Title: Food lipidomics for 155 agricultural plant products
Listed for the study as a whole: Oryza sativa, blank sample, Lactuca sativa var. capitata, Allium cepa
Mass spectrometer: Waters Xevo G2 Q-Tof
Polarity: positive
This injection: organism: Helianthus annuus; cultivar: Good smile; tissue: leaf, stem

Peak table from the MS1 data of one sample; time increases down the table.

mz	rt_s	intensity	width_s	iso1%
159.1187	45	5.0e2	3	-
361.2150	45	4.3e2	2	-
155.9727	45	3.9e2	5	-
163.1165	45	3.4e2	2	-
227.1763	45	8.2e2	2	-
218.1511	45	5.9e2	2	-
147.9371	45	4.9e2	2	-
345.0925	45	4.4e2	2	-
267.2144	46	1.2e3	4	-
303.2259	46	6.5e2	3	-
182.9884	46	4.7e2	3	-
739.3319	46	3.7e2	2	-
245.1895	46	3.2e2	4	-
184.1010	46	4.6e2	2	-
217.1582	46	4.0e2	2	-
229.1216	46	5.9e2	2	-
185.1113	46	3.3e2	2	-
431.1526	46	1.0e3	4	19
227.1801	46	9.1e2	5	-
185.1320	46	6.5e2	2	-
385.1881	46	6.3e2	3	-
133.1012	46	6.3e2	2	-
270.2049	47	1.4e3	3	-
147.9300	47	4.6e2	2	-
177.1667	47	4.3e2	2	-
161.1332	47	7.9e2	2	-
218.1550	47	7.2e2	7	-
257.2264	47	5.0e2	3	-
721.3981	47	3.8e2	5	-
429.1545	47	9.9e2	5	-
173.1321	47	5.6e2	3	-
181.1048	47	5.4e2	4	-
163.1475	47	3.4e2	4	-
739.3821	47	3.3e2	4	-
345.0974	47	3.2e2	4	-
190.9579	48	4.3e2	4	-
147.9331	48	7.5e2	7	-
297.2429	48	4.4e2	4	-
347.2496	48	4.3e2	3	-
201.1684	48	4.2e2	3	-
175.1483	48	4.1e2	4	-
301.2174	48	4.0e2	4	-
144.9828	49	6.6e2	8	-
359.1579	49	5.3e2	4	-
171.1503	49	3.9e2	3	-
288.2481	49	3.2e2	3	-
188.9468	50	3.8e2	4	-
190.9614	50	8.6e2	3	-
343.2214	50	6.7e2	3	-
202.1229	50	3.9e2	2	-
293.2144	51	3.7e2	3	-
739.3918	51	6.1e2	5	-
146.9824	51	4.7e2	2	-
201.1642	51	3.7e2	2	-
153.1302	51	4.2e2	9	-
228.0639	51	3.1e2	2	-
774.4596	51	3.8e2	5	-
149.0259	52	3.3e2	3	-
429.1439	52	6.8e2	2	-
188.9582	52	5.6e2	7	-
197.0064	52	3.3e2	2	-
324.2346	52	9.7e2	9	12
289.2919	52	3.5e2	2	-
304.2946	53	3.6e2	3	-
244.2704	53	3.3e2	2	-
285.2231	53	1.0e3	6	-
209.1905	53	6.1e2	4	-
118.0871	53	5.4e2	21	-
197.0002	53	3.8e2	4	-
227.1597	53	8.4e2	3	-
740.4203	53	3.5e2	4	-
739.4042	54	7.3e2	6	-
181.1224	54	5.2e2	5	-
220.1679	54	4.6e2	4	-
341.1344	54	3.1e2	1	-
241.1946	55	8.6e2	2	-
293.2148	55	5.8e2	1	-
347.2576	55	1.1e3	1	-
201.1604	55	6.1e2	4	-
147.1168	55	5.0e2	3	-
175.1505	56	1.1e3	5	-
227.1648	56	8.7e2	8	21
185.1280	56	6.4e2	2	-
410.3235	56	3.5e2	8	-
424.3449	56	7.0e2	3	-
388.2408	56	4.1e2	3	-
135.1162	57	6.5e2	8	-
403.2269	57	4.8e2	4	-
173.1367	57	4.4e2	3	-
145.1014	57	6.8e2	8	-
163.1535	57	5.3e2	2	-
155.9740	57	4.9e2	4	-
775.4401	57	4.5e2	3	-
159.1176	58	9.4e2	9	-
231.1347	58	5.2e2	4	-
219.1742	58	4.1e2	5	-
119.0852	58	3.7e2	5	-
360.1537	58	3.6e2	4	-
211.1338	58	3.5e2	2	-
147.1147	58	9.5e2	4	-
185.1327	58	8.0e2	7	-
304.2836	58	5.7e2	5	-
267.2149	58	4.8e2	4	-
149.1330	58	4.7e2	9	-
181.1243	58	3.3e2	4	-
396.3072	59	6.6e2	8	-
118.0887	59	5.2e2	6	-
454.3309	59	3.1e2	3	-
293.2846	60	1.3e3	8	-
275.2722	60	9.0e2	4	-
241.1942	60	8.9e2	4	-
221.1179	60	8.0e2	4	-
147.1193	60	7.2e2	6	-
201.1638	60	6.8e2	4	-
163.1481	60	5.9e2	9	-
149.9287	60	5.8e2	4	-
294.2054	60	6.9e2	5	-
133.0973	60	5.6e2	4	-
471.1712	60	5.3e2	6	26
121.1010	60	3.9e2	3	-
330.2593	60	3.4e2	4	-
189.1642	60	3.2e2	6	-
227.1816	61	1.2e3	3	-
187.1465	61	6.9e2	3	-
229.1993	61	3.5e2	6	-
329.2471	61	1.2e3	8	-
231.1384	62	4.3e2	3	-
177.1637	62	8.4e2	5	-
403.2256	62	4.1e2	2	-
185.1268	62	3.4e2	2	-
197.0033	63	5.7e2	6	-
175.1509	63	5.6e2	1	-
135.1198	63	4.0e2	3	-
345.2411	63	3.5e2	5	-
185.1366	63	5.0e2	2	-
473.1579	63	4.4e2	3	-
121.1006	63	3.9e2	1	-
144.9845	64	4.8e2	2	-
241.2090	64	3.6e2	1	-
277.1770	64	3.1e2	3	-
285.2258	64	6.2e2	2	-
267.2106	64	9.1e2	8	-
171.1491	64	3.6e2	2	-
188.9606	64	6.0e2	5	-
190.9599	66	6.6e2	10	-
297.1940	66	3.2e2	2	-
147.9314	66	9.0e2	4	-
170.1285	66	5.8e2	3	-
199.1697	66	3.7e2	3	-
188.9563	66	7.4e2	2	-
599.4197	66	6.7e2	3	-
285.2220	67	6.3e2	4	-
144.9824	67	8.2e2	8	-
301.2216	67	5.6e2	2	-
600.4232	67	3.8e2	2	-
327.2315	67	3.3e2	5	-
316.3157	67	3.2e2	3	-
118.0881	68	6.6e2	4	-
219.1745	68	3.5e2	2	-
149.9255	68	4.3e2	3	-
171.1483	68	4.5e2	2	-
190.9568	69	4.5e2	4	-
599.4138	70	7.7e2	2	-
235.1692	70	3.3e2	1	-
196.9981	70	3.5e2	2	-
207.1608	70	5.1e2	2	-
391.2666	70	3.7e2	5	-
275.2052	70	3.3e2	5	-
299.1976	70	3.2e2	3	-
129.1037	71	4.6e2	2	-
275.2002	71	3.1e2	3	-
599.4065	71	6.6e2	3	-
219.1768	71	3.2e2	3	-
118.0874	71	4.5e2	6	-
353.2652	72	4.3e2	1	-
350.3031	72	3.5e2	4	-
170.1263	72	4.6e2	4	-
695.4161	72	3.4e2	4	-
188.9574	72	7.6e2	9	-
599.4178	72	4.4e2	2	-
235.0483	73	4.9e2	2	-
316.3208	73	1.3e3	5	-
207.0523	73	6.4e2	5	-
277.2194	73	6.4e2	2	-
200.2004	73	4.7e2	2	-
677.3807	73	3.5e2	5	-
331.1019	74	4.9e2	2	-
331.0956	74	3.8e2	3	-
171.1508	74	4.4e2	2	-
196.9966	74	4.1e2	1	-
241.2065	74	3.3e2	2	-
326.1439	75	7.5e2	5	-
359.1434	75	4.4e2	2	-
310.1213	75	1.2e3	5	-
316.3241	75	8.9e2	2	-
149.9317	75	8.3e2	21	-
285.2207	75	4.6e2	3	-
601.4226	75	4.0e2	4	-
144.9849	75	5.7e2	3	-
267.1748	75	5.5e2	3	-
